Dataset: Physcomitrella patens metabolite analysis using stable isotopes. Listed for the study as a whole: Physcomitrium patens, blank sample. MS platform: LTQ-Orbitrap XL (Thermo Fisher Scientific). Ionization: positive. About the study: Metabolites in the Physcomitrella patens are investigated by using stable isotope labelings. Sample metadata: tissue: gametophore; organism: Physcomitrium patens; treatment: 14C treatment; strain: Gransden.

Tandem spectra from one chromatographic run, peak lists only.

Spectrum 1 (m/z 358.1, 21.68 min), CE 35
(104.9 170); (126.9 419); (145.0 130); (161.1 417); (185.1 144); (189.0 999); (203.1 542); (207.1 27); (212.1 35); (230.2 223); (230.9 715); (248.0 602); (249.0 296); (266.1 593); (289.0 673); (307.0 635); (324.9 591); (342.0 27)

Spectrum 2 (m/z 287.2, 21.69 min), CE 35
(86.1 660); (87.2 120); (97.1 73); (126.2 158); (127.2 41); (130.1 323); (131.1 98); (132.1 866); (133.2 241); (140.2 36); (182.2 657); (183.2 355); (200.1 874); (201.2 433); (228.2 217); (229.3 144); (241.2 999); (242.3 681)

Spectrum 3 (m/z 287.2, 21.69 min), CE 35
(86.1 366); (87.2 195); (97.2 26); (112.3 26); (126.0 59); (127.1 40); (130.1 132); (131.2 98); (132.1 458); (133.1 256); (182.1 131); (183.1 363); (200.2 321); (201.1 444); (228.1 68); (229.2 187); (241.5 160); (242.3 999)

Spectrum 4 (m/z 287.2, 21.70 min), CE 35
(86.1 194); (87.0 195); (88.2 66); (131.2 127); (132.2 203); (133.1 297); (134.2 142); (183.2 203); (184.2 241); (185.1 464); (200.0 68); (201.1 280); (202.1 329); (203.1 57); (229.5 51); (230.3 88); (242.2 133); (243.2 999)

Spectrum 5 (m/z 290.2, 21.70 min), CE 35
(86.1 118); (87.1 203); (88.1 133); (131.2 93); (132.1 203); (133.1 307); (134.1 275); (135.2 98); (184.3 268); (185.2 289); (186.1 371); (201.0 113); (202.1 398); (203.2 317); (230.3 85); (243.3 349); (244.4 999); (272.1 85)

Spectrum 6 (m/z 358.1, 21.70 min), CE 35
(105.1 155); (127.1 412); (145.1 123); (161.1 437); (185.1 142); (189.0 999); (203.1 525); (212.1 50); (230.2 234); (231.0 813); (248.1 691); (249.0 280); (266.1 566); (288.5 148); (289.2 471); (307.0 644); (324.3 78); (325.0 591)

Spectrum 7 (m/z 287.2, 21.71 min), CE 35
(86.1 636); (87.1 135); (126.2 116); (130.1 220); (131.1 60); (132.1 863); (133.1 134); (140.1 95); (169.1 30); (182.2 474); (183.3 177); (200.2 672); (201.2 288); (210.1 61); (228.2 154); (229.2 88); (241.2 999); (242.3 899)

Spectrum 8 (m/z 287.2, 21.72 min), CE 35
(86.1 272); (87.1 140); (126.0 40); (127.0 41); (130.0 66); (131.0 45); (132.1 324); (133.1 196); (140.1 30); (141.2 26); (182.3 166); (183.3 208); (200.1 220); (201.2 385); (228.1 46); (229.2 103); (241.2 136); (242.3 999)

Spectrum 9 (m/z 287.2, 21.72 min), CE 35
(86.1 150); (87.1 173); (88.1 48); (131.1 62); (132.1 215); (133.2 152); (134.1 126); (182.4 42); (183.2 129); (184.1 227); (185.1 373); (201.2 250); (202.1 337); (229.3 101); (230.2 75); (242.4 248); (243.3 999); (271.2 45)

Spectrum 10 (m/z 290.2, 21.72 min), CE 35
(86.1 117); (87.1 229); (88.2 120); (132.0 156); (133.1 225); (134.2 180); (135.2 75); (183.2 86); (184.1 211); (185.1 476); (186.1 589); (201.2 98); (202.2 280); (203.1 340); (231.2 111); (243.4 461); (244.3 999); (272.2 177)

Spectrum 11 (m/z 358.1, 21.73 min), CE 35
(105.0 148); (126.9 439); (145.0 115); (161.0 418); (185.1 203); (189.0 999); (203.1 497); (212.1 46); (221.0 31); (230.2 204); (230.9 839); (248.1 643); (249.1 306); (266.0 617); (289.0 643); (307.0 702); (324.9 635); (342.0 38)

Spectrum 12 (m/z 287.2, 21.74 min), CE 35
(86.1 461); (87.2 97); (97.2 36); (126.1 69); (130.1 189); (131.1 41); (132.2 585); (133.2 108); (140.0 113); (182.1 342); (183.2 219); (186.2 31); (200.1 500); (201.1 238); (228.1 136); (229.2 31); (241.3 999); (242.3 627)

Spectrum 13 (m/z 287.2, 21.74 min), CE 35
(86.1 256); (87.2 111); (126.1 30); (127.2 29); (130.1 84); (131.4 62); (132.2 271); (133.2 194); (141.2 44); (182.1 127); (183.1 206); (200.1 179); (201.2 315); (228.2 41); (229.3 134); (241.4 190); (242.3 999); (270.2 45)

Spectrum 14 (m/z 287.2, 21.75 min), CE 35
(86.1 171); (87.1 187); (88.1 77); (131.5 122); (132.3 193); (133.2 206); (134.1 130); (141.2 44); (183.2 126); (184.3 300); (185.1 289); (201.2 235); (202.1 321); (229.2 62); (230.3 70); (242.5 318); (243.3 999); (271.2 48)

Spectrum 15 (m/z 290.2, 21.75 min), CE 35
(86.2 140); (87.2 191); (88.1 135); (132.1 151); (133.1 225); (134.1 157); (135.2 82); (183.1 83); (184.2 238); (185.1 384); (186.1 455); (201.2 83); (202.2 314); (203.1 291); (230.2 95); (243.2 371); (244.3 999); (272.1 128)

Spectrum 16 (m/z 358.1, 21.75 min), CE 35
(105.0 182); (127.0 438); (145.0 113); (161.1 421); (185.1 173); (189.1 999); (203.1 507); (212.0 39); (230.2 214); (230.9 763); (248.1 699); (249.1 287); (266.0 628); (288.4 73); (289.1 588); (307.0 681); (324.0 49); (325.0 645)

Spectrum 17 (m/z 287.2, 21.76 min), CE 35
(86.1 411); (87.1 69); (126.1 40); (130.1 130); (131.1 78); (132.2 459); (133.2 132); (140.0 55); (182.2 320); (183.3 164); (186.3 27); (200.1 465); (201.2 259); (228.1 107); (229.3 38); (241.2 999); (242.3 702); (269.4 35)

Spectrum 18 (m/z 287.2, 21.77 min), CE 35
(86.1 250); (87.2 133); (126.2 53); (130.1 106); (131.1 34); (132.1 333); (133.2 219); (140.1 38); (141.2 54); (182.2 129); (183.1 277); (200.1 251); (201.2 375); (228.2 39); (229.2 72); (241.3 217); (242.3 999); (270.1 53)

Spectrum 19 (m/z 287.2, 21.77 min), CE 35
(86.0 144); (87.1 135); (131.1 47); (132.1 143); (133.0 232); (134.1 96); (141.1 36); (183.2 128); (184.2 199); (185.1 381); (201.1 205); (202.1 338); (203.0 35); (229.3 58); (230.2 103); (242.2 174); (243.3 999); (271.2 89)

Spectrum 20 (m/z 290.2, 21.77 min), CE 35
(86.1 127); (87.1 179); (88.1 145); (131.1 78); (132.1 134); (133.1 223); (134.1 159); (184.2 166); (185.2 476); (186.1 543); (201.2 64); (202.2 315); (203.1 291); (204.2 93); (231.2 75); (243.3 223); (244.3 999); (272.2 192)

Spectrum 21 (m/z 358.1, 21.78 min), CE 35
(105.1 145); (127.0 507); (145.1 107); (161.1 498); (185.0 158); (189.1 999); (203.1 487); (212.1 44); (221.2 43); (230.3 256); (231.0 680); (248.1 637); (249.0 334); (266.0 615); (289.0 716); (306.9 701); (324.9 646); (342.2 48)

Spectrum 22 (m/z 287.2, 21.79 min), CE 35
(86.1 475); (87.2 132); (112.1 30); (126.2 74); (130.1 212); (132.0 638); (133.1 181); (140.0 69); (181.2 37); (182.1 408); (183.2 142); (200.1 661); (201.2 274); (228.2 147); (229.2 56); (241.2 999); (242.3 732); (270.2 105)

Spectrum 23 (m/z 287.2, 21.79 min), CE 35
(86.0 365); (87.2 175); (126.1 44); (130.0 139); (131.2 84); (132.1 413); (133.1 250); (140.2 34); (141.1 58); (182.2 225); (183.2 340); (200.2 312); (201.2 423); (228.3 54); (229.2 121); (241.5 207); (242.4 999); (270.2 178)

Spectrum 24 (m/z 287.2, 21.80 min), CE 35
(86.1 159); (87.1 174); (88.2 55); (131.1 73); (132.1 243); (133.2 267); (134.2 105); (183.1 145); (184.3 250); (185.1 421); (200.2 68); (201.1 243); (202.1 295); (229.1 90); (230.1 120); (242.3 287); (243.2 999); (271.1 225)

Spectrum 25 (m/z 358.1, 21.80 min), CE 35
(105.1 174); (127.0 485); (145.0 122); (161.1 408); (185.1 167); (189.0 999); (203.2 494); (212.2 35); (230.3 238); (231.0 819); (248.1 615); (248.9 322); (266.1 605); (288.5 101); (289.1 538); (307.0 698); (324.9 609); (342.2 47)

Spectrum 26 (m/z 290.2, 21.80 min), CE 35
(86.1 159); (87.1 199); (88.1 125); (131.1 107); (132.1 237); (133.2 301); (134.1 236); (184.2 307); (185.1 592); (186.2 999); (201.0 136); (202.1 373); (203.1 334); (204.2 140); (230.2 120); (243.3 517); (244.3 769); (272.1 390)

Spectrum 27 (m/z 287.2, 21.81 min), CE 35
(86.1 779); (87.2 101); (126.1 103); (130.1 403); (131.1 92); (132.1 999); (133.1 229); (140.2 76); (141.1 105); (182.2 528); (183.1 239); (200.2 873); (201.1 308); (228.1 166); (229.2 96); (241.2 907); (242.3 937); (270.0 487)

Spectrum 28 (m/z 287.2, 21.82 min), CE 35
(86.0 304); (87.1 155); (126.0 48); (127.1 37); (130.1 184); (131.3 77); (132.1 351); (133.1 265); (141.1 66); (182.3 183); (183.2 184); (200.1 252); (201.2 435); (211.2 40); (228.1 46); (229.3 207); (242.2 999); (270.2 298)

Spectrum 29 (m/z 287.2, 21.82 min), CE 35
(86.1 197); (87.2 238); (130.2 83); (131.1 115); (132.1 365); (133.1 312); (134.1 159); (183.1 212); (184.2 303); (185.1 985); (200.3 81); (201.1 281); (202.2 404); (229.1 87); (230.2 118); (242.3 243); (243.3 999); (271.2 537)

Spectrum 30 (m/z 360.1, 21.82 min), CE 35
(105.0 150); (127.0 430); (145.0 115); (161.2 448); (171.0 30); (185.0 152); (189.1 999); (203.1 476); (212.1 42); (230.2 214); (230.9 704); (248.1 642); (249.1 282); (266.1 568); (289.0 640); (307.0 662); (325.0 575); (342.2 33)

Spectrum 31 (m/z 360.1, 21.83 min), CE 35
(105.0 183); (126.9 263); (128.0 408); (161.0 354); (162.1 260); (189.1 559); (190.0 999); (203.2 306); (204.2 482); (231.4 668); (232.1 714); (249.1 835); (249.9 441); (267.0 679); (290.1 859); (308.1 898); (325.3 181); (326.0 804)

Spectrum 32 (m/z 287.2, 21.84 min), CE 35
(86.0 843); (87.1 145); (126.1 125); (130.0 409); (131.1 117); (132.1 945); (133.2 179); (140.2 76); (182.1 612); (183.3 343); (200.1 999); (201.1 417); (228.2 181); (229.2 112); (241.3 896); (242.3 742); (252.1 114); (270.2 481)

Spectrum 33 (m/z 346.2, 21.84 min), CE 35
(118.0 29); (130.0 92); (132.1 225); (146.2 30); (159.1 528); (170.1 36); (185.1 359); (187.0 288); (188.1 400); (195.2 36); (199.2 29); (205.2 213); (231.1 719); (241.2 267); (242.2 165); (259.2 999); (287.2 92); (300.3 45)

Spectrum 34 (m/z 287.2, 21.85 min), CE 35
(86.2 564); (87.1 241); (126.2 60); (130.1 283); (131.1 161); (132.1 669); (133.2 445); (141.1 172); (182.2 249); (183.2 495); (200.2 576); (201.2 666); (228.2 77); (229.2 203); (241.6 518); (242.3 999); (252.2 91); (270.0 979)

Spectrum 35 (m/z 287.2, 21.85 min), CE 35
(86.2 205); (87.2 212); (88.2 118); (131.1 206); (132.2 374); (133.1 336); (134.2 186); (183.2 247); (184.2 267); (185.2 815); (201.1 413); (202.1 491); (229.2 101); (230.3 227); (242.2 251); (243.3 999); (253.0 131); (271.1 979)

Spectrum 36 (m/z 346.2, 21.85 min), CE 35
(130.1 145); (132.1 182); (159.1 520); (160.1 285); (185.0 246); (186.2 211); (187.3 274); (188.1 462); (189.1 301); (205.1 143); (206.2 123); (231.1 652); (232.1 539); (241.2 184); (242.1 329); (243.2 144); (259.2 615); (260.2 999)

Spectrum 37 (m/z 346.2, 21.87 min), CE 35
(130.1 169); (132.1 227); (159.1 621); (160.2 124); (170.2 70); (185.2 386); (186.2 105); (187.1 226); (188.1 535); (189.1 134); (205.1 185); (206.2 77); (231.1 656); (232.2 199); (241.1 232); (242.2 279); (259.1 999); (260.1 410)

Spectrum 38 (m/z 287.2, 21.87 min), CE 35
(86.1 591); (97.1 22); (112.1 71); (126.2 93); (130.0 306); (132.1 894); (140.1 53); (182.2 576); (186.2 35); (200.1 999); (210.1 22); (228.1 305); (241.3 911); (242.3 17); (269.3 11); (270.2 13); (286.9 16)

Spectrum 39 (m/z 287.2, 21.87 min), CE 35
(86.0 302); (87.0 173); (126.1 77); (130.0 202); (131.2 96); (132.1 501); (133.2 277); (141.1 144); (182.2 209); (183.3 343); (200.1 285); (201.1 639); (228.4 72); (229.3 191); (241.2 145); (242.2 999); (252.1 155); (270.1 809)

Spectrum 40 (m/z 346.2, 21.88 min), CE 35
(132.2 180); (133.1 114); (159.1 515); (160.1 346); (185.1 206); (186.1 218); (187.1 246); (188.3 440); (189.2 232); (205.1 134); (206.1 160); (231.1 526); (232.1 612); (241.2 139); (242.2 340); (243.2 175); (259.2 475); (260.1 999)

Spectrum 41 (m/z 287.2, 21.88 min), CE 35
(86.0 250); (87.0 176); (130.1 100); (131.1 172); (132.1 268); (133.1 329); (134.2 145); (141.2 106); (183.2 200); (184.2 317); (185.1 623); (201.2 430); (202.1 356); (229.2 98); (230.3 144); (242.2 404); (243.2 942); (271.2 999)

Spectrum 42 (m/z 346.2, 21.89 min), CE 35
(130.1 151); (132.1 185); (159.2 515); (160.2 142); (185.2 307); (186.1 101); (187.1 196); (188.1 465); (189.2 119); (205.1 152); (231.1 683); (232.2 207); (241.1 281); (242.2 258); (243.2 61); (259.2 999); (260.2 345); (287.2 103)

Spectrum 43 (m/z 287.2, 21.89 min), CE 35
(86.1 616); (97.1 33); (112.0 38); (126.2 82); (130.1 306); (132.2 993); (140.2 43); (168.0 14); (174.1 17); (182.1 495); (186.2 16); (189.3 14); (200.1 968); (210.0 32); (228.2 248); (241.2 999); (259.3 22); (269.3 47)

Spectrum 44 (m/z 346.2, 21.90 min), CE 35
(130.1 105); (132.1 172); (159.1 441); (160.2 250); (185.1 209); (186.1 180); (187.1 224); (188.1 480); (189.1 258); (205.1 167); (206.2 102); (231.1 606); (232.1 436); (241.2 159); (242.1 327); (243.1 168); (259.1 582); (260.2 999)

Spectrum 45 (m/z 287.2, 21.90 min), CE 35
(86.0 325); (87.2 144); (130.1 190); (131.1 85); (132.1 415); (133.1 275); (141.1 94); (148.1 65); (182.2 150); (183.2 288); (200.1 285); (201.2 502); (228.2 56); (229.3 185); (241.3 132); (242.3 860); (252.2 89); (270.1 999)

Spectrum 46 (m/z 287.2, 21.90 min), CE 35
(86.1 222); (87.1 236); (131.1 191); (132.2 285); (133.1 250); (134.2 142); (141.1 89); (183.2 259); (184.4 344); (185.2 412); (201.1 371); (202.2 419); (229.2 83); (230.3 134); (242.2 220); (243.2 819); (253.2 141); (271.1 999)

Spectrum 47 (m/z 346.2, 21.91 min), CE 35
(130.1 163); (132.1 179); (159.1 571); (160.1 138); (185.0 377); (186.2 87); (187.2 262); (188.1 513); (189.0 110); (205.1 241); (231.1 712); (232.2 175); (241.1 350); (242.2 236); (243.1 69); (259.2 999); (260.2 349); (287.2 73)

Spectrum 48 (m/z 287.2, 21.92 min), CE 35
(86.1 524); (97.1 31); (112.1 37); (126.2 105); (130.1 309); (131.5 38); (132.2 754); (140.2 25); (158.2 18); (182.2 634); (186.3 41); (200.1 999); (210.1 33); (219.4 11); (228.2 195); (241.3 942); (269.1 48); (270.2 12)

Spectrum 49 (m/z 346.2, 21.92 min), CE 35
(130.0 112); (132.2 158); (159.2 477); (160.2 404); (185.1 261); (186.2 209); (187.1 190); (188.1 489); (189.1 260); (205.0 200); (206.1 164); (231.2 620); (232.1 466); (241.1 178); (242.2 299); (243.2 144); (259.2 590); (260.2 999)

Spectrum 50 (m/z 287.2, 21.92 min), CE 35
(86.0 220); (87.1 127); (126.2 60); (130.1 140); (131.2 68); (132.1 305); (133.2 186); (141.2 105); (148.2 103); (182.3 197); (183.2 244); (200.1 193); (201.2 491); (229.2 101); (241.2 53); (242.3 799); (252.1 109); (270.1 999)

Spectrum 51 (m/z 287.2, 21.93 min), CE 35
(86.1 169); (87.1 177); (130.1 85); (131.1 169); (132.1 196); (133.1 254); (134.2 113); (141.1 91); (183.3 177); (184.2 208); (185.2 507); (201.2 288); (202.1 313); (230.1 115); (242.5 365); (243.2 658); (253.2 100); (271.1 999)

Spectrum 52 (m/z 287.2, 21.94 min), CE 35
(86.0 701); (87.2 112); (112.2 99); (126.1 101); (130.1 357); (131.1 98); (132.1 892); (133.2 207); (141.1 77); (182.2 385); (183.3 210); (200.1 824); (201.2 423); (228.2 188); (229.1 126); (241.2 733); (242.3 808); (270.2 999)

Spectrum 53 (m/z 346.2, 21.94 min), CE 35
(130.2 109); (132.1 124); (159.0 502); (160.1 39); (170.2 37); (185.1 310); (186.3 34); (187.1 183); (188.1 339); (199.2 47); (205.2 207); (231.1 669); (241.2 271); (242.2 113); (259.2 999); (287.2 108); (300.2 46); (328.2 48)

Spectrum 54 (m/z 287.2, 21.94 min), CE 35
(86.1 260); (87.1 120); (130.0 174); (131.2 85); (132.0 294); (133.2 179); (141.1 86); (148.1 61); (182.2 158); (183.2 232); (200.1 192); (201.2 354); (228.4 43); (229.3 102); (241.4 109); (242.3 713); (252.1 97); (270.1 999)

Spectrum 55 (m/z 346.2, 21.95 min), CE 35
(130.2 130); (132.1 155); (159.1 498); (160.2 314); (185.1 253); (186.0 172); (187.2 257); (188.1 488); (189.2 260); (205.1 160); (206.2 153); (231.2 635); (232.1 548); (241.2 190); (242.2 378); (243.2 162); (259.1 638); (260.2 999)

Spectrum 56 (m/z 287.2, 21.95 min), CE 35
(86.0 150); (87.1 130); (131.0 117); (132.1 147); (133.1 231); (134.1 108); (141.0 86); (183.0 182); (184.2 168); (185.1 342); (201.2 199); (202.1 289); (203.1 76); (230.2 99); (242.4 181); (243.3 539); (253.1 78); (271.1 999)

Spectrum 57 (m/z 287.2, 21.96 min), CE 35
(86.0 712); (87.1 185); (126.1 116); (130.1 517); (132.1 999); (133.2 239); (141.2 119); (182.3 527); (183.3 247); (200.1 980); (201.2 392); (228.2 271); (229.2 121); (241.3 856); (242.3 974); (268.3 115); (269.4 369); (270.2 943)

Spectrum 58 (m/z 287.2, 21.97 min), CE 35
(86.1 205); (87.2 120); (126.2 41); (130.1 135); (131.2 75); (132.2 266); (133.2 196); (141.0 121); (148.2 46); (182.2 121); (183.2 180); (200.2 226); (201.2 370); (229.3 81); (241.2 84); (242.3 630); (252.1 95); (270.2 999)

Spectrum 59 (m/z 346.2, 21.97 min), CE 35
(130.0 112); (132.1 199); (159.1 543); (169.3 38); (185.1 334); (186.5 48); (187.2 226); (188.1 417); (199.2 66); (205.0 148); (214.1 46); (215.1 53); (231.1 668); (241.2 283); (242.2 158); (259.1 999); (287.2 85); (300.2 73)

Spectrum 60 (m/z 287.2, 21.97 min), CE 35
(86.1 96); (87.1 110); (131.0 87); (132.1 111); (133.1 135); (134.1 61); (141.2 60); (183.2 93); (184.2 184); (185.2 420); (201.2 185); (202.1 201); (229.2 60); (230.2 51); (242.4 132); (243.2 443); (253.2 55); (271.1 999)
